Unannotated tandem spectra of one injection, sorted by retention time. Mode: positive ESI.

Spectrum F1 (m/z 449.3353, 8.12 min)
449.337:100 59.062:64 419.334:9 350.344:6 410.311:3 367.344:2 419.809:2

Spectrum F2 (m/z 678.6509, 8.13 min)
678.651:100 59.063:10 383.320:4 580.531:3 660.639:3 379.277:2 440.415:2 618.179:2 519.436:2 381.292:2

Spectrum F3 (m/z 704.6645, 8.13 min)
704.666:100 184.072:17 59.063:8 628.598:7 185.076:3 610.603:2 370.360:2 669.615:1 603.585:1 686.565:1

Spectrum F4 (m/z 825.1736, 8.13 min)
184.073:100 813.686:93 814.691:82 825.173:49 777.598:24 776.591:21 652.602:15 653.608:11 765.602:7 185.077:7

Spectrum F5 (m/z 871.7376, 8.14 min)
813.686:100 871.736:19 184.073:16 811.661:3

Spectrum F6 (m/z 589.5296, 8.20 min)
589.527:100 370.357:33 59.064:22 369.357:12 531.344:4 147.116:3 189.167:2 571.534:2

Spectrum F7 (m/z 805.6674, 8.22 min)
184.073:100 801.688:66 787.672:61 185.078:33 186.078:30 764.597:17 746.484:11 640.604:9 750.575:9 143.156:8

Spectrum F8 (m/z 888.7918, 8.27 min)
801.684:100 184.074:13 888.788:5 829.576:2 705.585:2

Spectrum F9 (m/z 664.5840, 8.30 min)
664.582:100 646.607:89 629.545:79 341.305:40 628.599:24 262.253:24 647.549:20 363.285:15 647.578:11 608.406:9

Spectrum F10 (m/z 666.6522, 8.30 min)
311.294:100 648.625:99 631.562:60 59.064:22 649.570:20 630.605:19 262.250:14 342.303:12 551.479:12 298.275:11

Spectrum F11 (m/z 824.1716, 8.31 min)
764.593:100 765.596:87 640.600:67 641.603:38 824.165:33 184.074:8 810.656:3 618.602:3

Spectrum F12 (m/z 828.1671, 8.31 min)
184.071:100 823.662:7 185.076:5 618.618:5 769.487:4 645.485:4 809.635:4 764.585:3 810.691:3 125.000:3

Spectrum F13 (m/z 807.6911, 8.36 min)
184.073:100 748.613:86 748.561:49 624.568:36 624.627:20 185.077:15 624.516:9 748.487:8 59.063:7 749.619:7

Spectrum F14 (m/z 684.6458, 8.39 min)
684.644:100 666.637:24 648.629:14 88.114:2 368.386:2 280.263:2 334.294:1 630.619:1 281.245:1 282.276:1

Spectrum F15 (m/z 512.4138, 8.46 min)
512.416:100 327.203:45 133.084:13 495.381:12 177.110:8 89.058:6 510.777:3 221.141:2 283.177:2 239.145:2

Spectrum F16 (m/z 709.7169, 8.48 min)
709.712:100 88.113:29 604.603:26 622.611:9 236.240:4 59.063:2 632.620:2 264.267:2 586.621:2 650.630:2

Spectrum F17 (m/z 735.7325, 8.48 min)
735.732:100 630.618:30 88.112:19 184.072:18 648.625:15 718.534:10 282.278:7 636.628:5 185.074:3 264.257:2

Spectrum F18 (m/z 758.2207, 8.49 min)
758.222:100 281.051:17 503.107:15 429.089:10 341.017:8 415.034:6 355.071:6 184.072:3 221.084:3 147.065:2

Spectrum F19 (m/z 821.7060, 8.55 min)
821.704:100 762.635:16 638.637:4 763.592:3 184.071:3 815.706:2 734.562:1 762.571:1 608.627:1 614.635:1

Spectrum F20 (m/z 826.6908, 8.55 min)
815.701:100 184.074:29 778.609:27 808.700:19 654.613:13 646.649:9 816.702:8 264.268:4 628.639:3 767.604:2

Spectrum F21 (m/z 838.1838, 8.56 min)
778.609:100 779.614:75 654.616:62 655.620:32 838.185:28 614.623:2

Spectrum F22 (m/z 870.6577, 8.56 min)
812.612:100 838.687:74 184.075:57 837.687:54 778.631:51 816.709:43 815.707:40 810.655:37 839.697:33 670.604:30

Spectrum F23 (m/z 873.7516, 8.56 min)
815.700:100 873.749:19 184.074:15 786.599:2

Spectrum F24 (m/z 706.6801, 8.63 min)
706.681:100 59.063:10 385.347:5 630.619:4 689.574:1 519.442:1 184.073:1 409.333:1 648.629:1 489.392:1

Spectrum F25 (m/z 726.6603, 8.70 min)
726.652:100 88.113:16 369.352:5 667.486:4 543.495:3 358.208:3 668.610:2 370.355:2 59.062:2 371.365:2

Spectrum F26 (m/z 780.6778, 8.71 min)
780.683:100 721.475:18 597.489:14 745.626:6 100.113:6 575.502:3 102.129:2 521.462:2 101.109:2 481.392:2

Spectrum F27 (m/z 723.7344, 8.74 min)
723.729:100 88.113:25 370.355:22 369.352:21 618.619:17 59.063:10 624.630:9 636.630:7 706.499:4 706.583:3

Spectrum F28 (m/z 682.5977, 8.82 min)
682.594:100 383.314:32 409.331:28 577.520:26 664.661:16 385.349:6 665.463:6 465.393:5 549.486:5 381.298:4

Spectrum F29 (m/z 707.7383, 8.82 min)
88.113:100 608.635:56 620.631:45 644.634:44 648.641:29 410.356:26 59.063:25 338.270:23 672.578:21 630.522:20

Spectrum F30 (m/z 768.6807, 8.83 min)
627.528:100 184.073:80 467.371:56 579.541:48 495.405:46 709.516:33 633.633:26 310.313:24 708.587:23 282.277:21

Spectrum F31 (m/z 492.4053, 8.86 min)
102.127:100 492.408:52 475.296:26 363.173:19 419.229:15 251.044:9 307.110:7 411.104:4 101.104:4 325.209:2

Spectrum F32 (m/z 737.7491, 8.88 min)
737.748:100 88.113:41 632.634:38 650.643:16 264.268:7 614.623:3 282.278:1

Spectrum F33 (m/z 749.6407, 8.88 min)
632.634:100 650.645:32 264.269:21 614.621:10 282.280:3 602.622:2

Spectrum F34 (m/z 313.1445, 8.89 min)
149.023:100 91.055:97 205.085:33 313.143:22 239.061:13 295.230:11 212.090:5 271.133:4 170.046:3 295.202:3

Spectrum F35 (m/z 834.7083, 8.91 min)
834.709:100 184.072:64 355.070:47 357.069:43 356.072:38 281.051:27 617.512:24 535.434:23 521.456:19 221.084:16

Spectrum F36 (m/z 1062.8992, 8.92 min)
672.626:100 1062.905:47 413.267:11 1045.838:4

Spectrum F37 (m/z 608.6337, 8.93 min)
608.634:100 268.302:21 590.626:21 340.357:6 591.627:5 286.309:4 591.562:3 88.114:1 591.600:1 133.088:1

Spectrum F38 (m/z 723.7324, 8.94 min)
723.733:100 632.633:53 650.646:17 74.099:11 264.269:11 614.629:4 370.363:2 602.617:2 88.114:2 706.640:1

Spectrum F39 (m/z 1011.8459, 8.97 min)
1011.837:100 994.819:84 837.680:58 310.311:38 282.279:23 615.564:16 851.716:10 949.681:10 894.675:10 589.563:10

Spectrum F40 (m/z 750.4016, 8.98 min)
709.381:100 750.408:16 617.175:4 88.113:3

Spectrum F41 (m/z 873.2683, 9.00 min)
786.599:100 873.270:67 184.072:16 815.697:10 59.064:3 686.620:3 851.699:3 856.720:3 758.577:3 687.644:2

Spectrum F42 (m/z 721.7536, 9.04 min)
721.760:100 580.533:41 88.114:38 634.648:21 397.275:18 635.649:16 59.063:14 184.073:13 622.663:12 370.354:11

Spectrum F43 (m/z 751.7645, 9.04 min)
751.762:100 652.658:54 634.645:29 88.114:23 646.652:18 664.662:7 278.285:2 368.390:1 284.295:1 264.266:1

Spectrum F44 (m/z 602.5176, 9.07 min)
602.518:100 88.112:36 416.250:4 417.269:3 441.380:2 88.076:1 177.114:1

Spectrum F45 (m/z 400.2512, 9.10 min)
88.113:100 400.253:45 271.150:8 383.278:6 383.295:6 383.376:5 165.091:4 382.330:4 322.215:2 299.162:2

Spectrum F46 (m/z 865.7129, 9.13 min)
865.706:100 806.640:14 682.649:6 830.725:4 780.549:2 805.592:1 550.488:1 783.575:1 574.500:1 548.477:1

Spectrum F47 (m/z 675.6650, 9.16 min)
640.627:100 360.352:31 675.665:12 658.639:3

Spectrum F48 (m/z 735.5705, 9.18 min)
735.574:100 184.072:11 519.433:4 496.447:4 680.630:4 370.355:3 367.227:3 185.077:3 697.597:2 717.625:2

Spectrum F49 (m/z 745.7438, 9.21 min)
745.741:100 88.113:49 88.077:5 184.072:1

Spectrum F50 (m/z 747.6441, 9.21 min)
88.113:100 640.626:57 184.071:57 681.634:44 89.116:23 59.064:20 711.545:14 89.076:14 687.589:14 88.077:10

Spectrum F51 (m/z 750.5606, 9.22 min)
750.558:100 709.366:10 88.114:10 682.624:3 732.723:3 163.076:2 715.640:2 715.608:1 548.432:1 221.049:1

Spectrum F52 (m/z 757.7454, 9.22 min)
757.745:100 100.113:29 697.589:13 337.243:4 338.245:3 83.088:2 184.072:1 398.293:1 397.291:1 696.589:1

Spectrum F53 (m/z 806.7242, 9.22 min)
184.073:100 575.500:81 702.598:41 88.114:38 603.534:33 547.471:22 519.438:13 789.646:11 521.456:9 549.491:9

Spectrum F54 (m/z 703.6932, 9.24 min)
703.697:100 184.073:35 640.633:3 685.537:2 369.357:2 344.258:1 423.342:1 701.347:1 685.679:1 360.343:1

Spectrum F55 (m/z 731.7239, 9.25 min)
731.725:100 74.098:21 184.073:19 369.352:2 714.605:2 640.649:1 475.452:1 475.477:1 337.243:1 236.234:1

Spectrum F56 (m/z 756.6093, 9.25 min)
756.606:100 696.582:30 337.240:17 184.073:2 397.291:2 100.111:1 416.314:1 636.536:1 458.333:1 355.251:1

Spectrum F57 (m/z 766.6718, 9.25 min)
766.674:100 681.623:33 88.114:12 661.669:5 184.073:5 102.130:3 749.625:2 665.659:2 731.718:2 704.601:1

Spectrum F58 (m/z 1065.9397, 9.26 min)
391.283:100 640.625:55 675.669:27 1065.953:23 149.024:11 279.159:10 408.311:7 658.653:6 167.032:5 640.660:4

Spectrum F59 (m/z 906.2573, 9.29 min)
906.261:100 429.089:19 355.070:12 341.017:5 281.051:4 221.085:3 184.073:3 503.107:2 295.104:1 207.033:1

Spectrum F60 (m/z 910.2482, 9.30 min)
910.254:100 598.497:8 599.496:6 600.504:5 431.089:5 432.090:3 355.070:3 429.086:3 893.729:3 601.515:3

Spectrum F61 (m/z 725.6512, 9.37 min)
725.659:100 707.710:10 666.481:7 469.367:6 468.412:5 542.491:5 59.063:3 690.639:3 467.410:3 452.383:2

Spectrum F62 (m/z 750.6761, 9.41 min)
750.674:100 88.113:21 493.428:2 732.718:1 453.394:1 451.376:1 561.485:1 477.392:1 522.527:1

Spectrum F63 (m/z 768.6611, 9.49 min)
768.671:100 751.644:14 184.073:11 627.538:8 151.076:7 191.107:5 469.417:4 601.504:3 523.454:3 551.498:3

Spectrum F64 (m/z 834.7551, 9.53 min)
834.748:100 88.113:28 575.500:13 603.531:5 184.073:3 547.471:2 577.517:1 549.490:1 523.472:1 88.075:1

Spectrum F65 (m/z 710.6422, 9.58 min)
710.642:100 413.380:28 395.362:15 675.624:12 411.352:6 693.617:4 549.471:3 693.578:3 369.352:3 331.286:3

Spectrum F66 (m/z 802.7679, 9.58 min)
784.753:100 184.073:24 502.499:18 264.267:16 601.514:15 481.428:11 545.458:6 505.423:4 522.518:4 543.450:4

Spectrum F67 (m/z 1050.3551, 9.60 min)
1050.354:100 88.114:24 795.651:5 985.542:5 822.669:3 1032.903:3 937.534:2 184.074:2 767.573:2 1015.868:1

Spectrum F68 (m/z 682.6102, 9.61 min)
369.351:100 682.613:37 665.587:18 297.241:12 647.627:5 279.229:3 665.462:2 147.117:2 161.131:2 175.145:2

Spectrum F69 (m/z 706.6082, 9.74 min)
369.351:100 706.609:37 689.586:11 367.337:5 184.075:4 303.229:4 161.134:4 189.163:3 175.147:3 689.712:3

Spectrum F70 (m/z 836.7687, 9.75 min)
836.764:100 88.113:33 577.519:19 575.496:8 549.489:5 777.592:1 563.469:1 532.747:1 605.555:1 819.713:1

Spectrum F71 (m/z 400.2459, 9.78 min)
88.114:100 400.248:44 271.152:17 383.286:8 300.169:6 382.314:5 74.097:5 341.180:3 339.976:3 299.156:3

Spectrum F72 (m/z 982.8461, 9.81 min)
982.835:100 900.709:60 924.724:15 897.681:15 965.734:12 88.113:8 431.087:5 899.724:5 355.066:4 923.654:4

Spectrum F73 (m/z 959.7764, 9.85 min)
959.777:100 899.657:35 874.694:15 59.063:3 901.702:3 872.708:3 915.614:3 858.715:2 88.112:2 901.727:2

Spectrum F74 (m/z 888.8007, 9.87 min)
888.791:100 577.519:33 88.114:29 601.519:23 575.503:15 871.737:8 603.533:5 589.486:2 615.501:2 591.498:1

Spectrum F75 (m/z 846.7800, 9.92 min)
549.478:100 548.475:94 601.509:85 829.717:74 600.506:63 547.469:48 551.494:21 550.489:20 599.501:17 575.494:16

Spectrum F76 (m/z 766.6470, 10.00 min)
766.658:100 521.455:13 749.616:12 467.410:10 493.425:8 184.074:7 151.077:5 549.486:5 651.553:5 577.515:4

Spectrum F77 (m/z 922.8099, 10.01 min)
576.506:100 577.509:87 905.747:65 575.500:45 625.512:38 601.512:35 600.508:31 649.510:28 624.506:22 623.492:20

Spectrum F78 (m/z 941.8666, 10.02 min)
88.114:100 89.117:10 630.553:9 604.537:7 924.779:5 629.550:4

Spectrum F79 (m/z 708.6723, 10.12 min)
409.382:100 708.669:96 691.711:40 203.178:30 353.322:24 137.134:23 109.111:22 161.135:19 327.303:18 593.508:17

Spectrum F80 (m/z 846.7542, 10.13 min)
549.484:100 601.515:87 846.749:80 547.468:80 573.484:74 575.500:65 829.724:39 263.237:9 811.715:7 577.516:7

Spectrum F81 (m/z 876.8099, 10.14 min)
578.512:100 577.506:93 859.752:70 579.516:63 602.511:61 603.518:58 576.499:52 601.507:35 604.528:30 575.494:27

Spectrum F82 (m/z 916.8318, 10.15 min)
916.825:100 88.113:26 603.532:12 605.546:12 601.517:4 899.763:3 617.515:1 913.875:1

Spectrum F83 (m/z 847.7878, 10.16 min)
574.489:100 550.489:69 548.474:47 602.521:46 573.486:44 576.504:41 552.505:39 549.486:38 830.728:29 547.471:26

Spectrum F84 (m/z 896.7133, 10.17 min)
575.501:100 623.501:45 577.517:41 879.740:37 599.501:30 551.502:18 549.484:15 597.484:14 313.272:9 287.236:8

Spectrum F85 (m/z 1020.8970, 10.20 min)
116.144:100 877.726:32 1003.688:17 878.710:16 88.115:14 904.726:10 166.135:9 1003.848:9 943.681:7 903.746:5

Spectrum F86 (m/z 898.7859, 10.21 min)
881.753:100 898.780:99 601.514:95 599.499:88 603.529:44 863.745:15 263.236:8 625.516:8 339.289:8 575.501:7

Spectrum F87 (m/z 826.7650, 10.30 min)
826.766:100 552.496:16 526.478:14 580.527:12 553.500:11 551.491:11 525.476:10 581.534:9 524.472:7 579.524:7

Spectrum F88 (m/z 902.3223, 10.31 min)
902.324:100 597.860:59 579.524:49 580.527:41 602.521:29 613.891:28 578.522:23 603.519:18 885.763:15 601.515:14

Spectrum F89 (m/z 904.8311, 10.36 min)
604.529:100 605.534:88 603.526:66 606.543:42 607.544:29 602.524:26 887.787:24 647.504:13 74.098:5 601.518:5

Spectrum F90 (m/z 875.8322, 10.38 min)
602.521:100 576.505:87 578.520:85 601.517:66 575.502:63 577.517:62 858.762:45 604.534:11 263.238:7 840.753:7

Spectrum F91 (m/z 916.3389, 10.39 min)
916.337:100 611.878:78 612.884:74 613.891:42 610.873:13 614.895:6

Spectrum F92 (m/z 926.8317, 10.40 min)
627.534:100 629.550:97 909.786:77 601.519:62 605.542:44 604.539:42 603.535:38 578.522:31 579.526:26 599.503:22

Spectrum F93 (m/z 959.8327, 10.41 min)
102.129:100 103.132:11 88.114:3 612.882:3 59.064:3 60.084:2

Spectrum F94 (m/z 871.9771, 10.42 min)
572.576:100 574.598:61 854.827:34 784.591:32 369.356:25 597.487:23 784.608:21 575.498:20 250.250:19 599.508:19

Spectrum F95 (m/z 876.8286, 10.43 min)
577.512:100 603.525:98 579.525:81 578.521:74 576.507:73 602.522:67 575.501:28 859.765:26 601.519:20 605.543:8

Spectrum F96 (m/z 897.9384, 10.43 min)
810.598:100 576.502:91 598.596:62 577.513:59 575.505:53 602.512:49 880.715:48 599.506:42 880.766:41 600.596:39

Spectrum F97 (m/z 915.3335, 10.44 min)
915.331:100 611.879:40 610.872:36 612.885:24 613.890:9 609.867:3 614.890:1 905.753:1

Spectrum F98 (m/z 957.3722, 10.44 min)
957.366:100 940.792:16 74.098:13 59.063:6 100.113:6 940.883:5 88.111:3 264.275:2 102.125:1

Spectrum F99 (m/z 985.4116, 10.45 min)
985.399:100 102.129:15 88.113:11 103.132:2 894.859:1 359.063:1 903.743:1

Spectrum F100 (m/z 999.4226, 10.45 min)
999.423:100 116.144:15 102.129:9 894.866:7 88.113:4 117.146:4 912.874:3 281.054:2 429.084:1 371.101:1

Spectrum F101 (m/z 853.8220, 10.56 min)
579.524:100 580.527:84 553.508:56 578.521:43 554.512:39 552.506:30 551.498:14 577.518:11 608.567:7 524.474:7

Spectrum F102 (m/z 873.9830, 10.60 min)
574.590:100 576.506:88 786.595:85 856.849:69 575.510:45 600.512:45 856.739:44 758.559:24 574.484:21 600.602:20

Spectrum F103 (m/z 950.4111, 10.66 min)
950.407:100 645.946:43 613.892:23 646.953:4 644.943:4 612.884:2 614.894:2

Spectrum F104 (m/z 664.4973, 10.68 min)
369.352:100 647.443:10 629.548:10 496.269:8 552.336:8 629.530:8 608.394:7 367.343:4 367.320:3 161.132:3

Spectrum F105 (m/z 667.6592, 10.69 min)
370.355:100 369.351:75 161.132:4 147.117:3 243.211:3 135.117:2

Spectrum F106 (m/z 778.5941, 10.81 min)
778.584:100 743.625:52 116.144:31 479.479:18 473.331:17 505.497:16 221.046:14 743.595:10 725.615:8 761.640:8

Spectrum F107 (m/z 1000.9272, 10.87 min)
1000.921:100 88.113:11 866.823:11 689.657:5 689.641:4 940.640:3 116.141:2 579.524:2 579.542:1

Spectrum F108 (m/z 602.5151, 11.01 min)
602.519:100 88.113:36 417.260:7 252.272:6 416.244:2 133.086:2 177.105:2 417.246:1

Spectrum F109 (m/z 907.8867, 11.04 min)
606.553:100 608.569:81 605.549:49 607.566:41 634.585:32 578.522:25 577.517:15 633.580:13 690.649:8 522.459:6

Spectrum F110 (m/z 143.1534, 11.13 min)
143.155:100 101.108:12 59.063:12 84.083:7 102.091:4 60.049:2 102.127:1 97.067:1

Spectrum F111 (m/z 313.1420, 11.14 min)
149.025:100 91.055:85 313.144:29 205.089:14 65.041:7 269.039:7 121.031:4 239.077:4 102.126:4 187.034:4

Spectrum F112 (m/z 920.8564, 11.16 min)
920.861:100 647.592:13 621.578:12 649.604:10 619.567:8 607.569:5 577.518:4 579.534:4 549.484:4 675.620:4

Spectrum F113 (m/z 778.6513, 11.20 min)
743.624:100 778.658:92 473.333:35 116.144:27 221.048:18 725.610:17 761.634:14 461.290:8 713.576:7 489.328:5

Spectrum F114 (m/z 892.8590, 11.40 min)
892.868:100 593.587:98 619.603:78 591.572:31 875.844:19 577.519:12 647.634:10 605.550:9 563.539:6 827.661:5

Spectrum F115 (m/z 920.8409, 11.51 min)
623.576:100 920.843:84 647.578:12 369.352:3 367.336:2

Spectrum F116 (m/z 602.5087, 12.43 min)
88.113:100 417.257:16 416.257:15 585.449:6 525.209:4 133.086:4 177.112:3 134.088:3 525.219:3 585.390:2

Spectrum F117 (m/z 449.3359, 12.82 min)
449.342:100 59.063:38 414.304:2 88.113:2 102.129:2 366.212:1 368.336:1 407.188:1

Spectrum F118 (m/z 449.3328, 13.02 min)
59.063:100 88.113:6 368.340:6 414.293:4 389.260:3 102.129:3 386.351:3 366.209:2 366.229:2

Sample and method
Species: Homo sapiens
Sample: method: positive mode; material: postmortem serum; clinical group: Sudden Infant Death Syndrome
Title: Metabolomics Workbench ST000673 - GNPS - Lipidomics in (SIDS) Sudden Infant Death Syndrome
